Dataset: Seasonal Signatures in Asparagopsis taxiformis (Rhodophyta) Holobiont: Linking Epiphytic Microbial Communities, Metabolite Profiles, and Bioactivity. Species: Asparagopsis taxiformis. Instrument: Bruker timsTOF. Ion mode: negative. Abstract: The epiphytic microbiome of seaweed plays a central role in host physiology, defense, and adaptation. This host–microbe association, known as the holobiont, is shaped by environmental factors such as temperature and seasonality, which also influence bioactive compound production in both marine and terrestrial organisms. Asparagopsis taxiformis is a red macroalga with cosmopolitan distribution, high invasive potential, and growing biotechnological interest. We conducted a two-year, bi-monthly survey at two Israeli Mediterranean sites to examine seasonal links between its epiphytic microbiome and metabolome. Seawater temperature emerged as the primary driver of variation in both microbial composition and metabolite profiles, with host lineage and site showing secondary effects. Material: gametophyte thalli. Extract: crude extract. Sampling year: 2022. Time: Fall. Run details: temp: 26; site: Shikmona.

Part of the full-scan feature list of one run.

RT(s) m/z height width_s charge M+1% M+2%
426 639.2418 9.1e3 12 1 31 -
426 637.2885 7.3e3 8 1 30 -
426 659.2704 5.1e3 11 1 25 -
426 353.2012 3.4e3 5 - - -
428 470.7258 5.8e3 8 - - -
428 705.2130 4.0e3 13 - - -
430 325.1849 6.1e4 11 1 24 6
431 483.2732 1.8e4 12 1 26 -
433 284.1569 8.1e3 8 2 30 -
434 293.1784 8.2e3 8 - - -
435 421.2269 7.1e4 7 1 24 7
435 443.2088 3.7e3 4 - - -
436 228.9323 6.7e3 23 - - -
436 294.9043 3.7e3 23 - - -
439 653.3222 8.7e3 6 1 36 -
441 460.7163 1.1e4 8 - - -
441 458.7190 9.1e3 10 - - -
441 518.7223 7.7e3 10 - - -
441 462.7141 6.8e3 10 - - -
441 520.7200 4.8e3 11 - - -
441 462.7818 3.6e3 9 - - -
441 382.8554 3.5e3 10 - - -
442 516.7251 5.4e3 11 - - -
442 464.7796 3.6e3 9 - - -
444 225.1864 4.5e3 6 - - -
445 339.2005 4.3e4 8 1 22 5
446 379.1928 3.7e3 7 - - -
447 463.2918 8.6e3 6 1 30 -
447 523.3120 5.8e3 7 - - -
448 653.3040 3.4e3 5 - - -
451 653.3764 9.1e4 6 1 34 9
451 713.3974 6.3e4 6 1 38 10
451 675.3582 2.3e4 7 1 33 10
451 697.3401 9.5e3 6 1 38 -
451 699.3768 7.5e3 6 1 40 -
451 689.3532 5.6e3 6 - - -
451 213.1865 4.1e3 7 - - -
451 671.1621 3.9e3 7 - - -
451 337.2057 3.4e3 5 - - -
452 515.4071 6.0e3 7 1 33 -
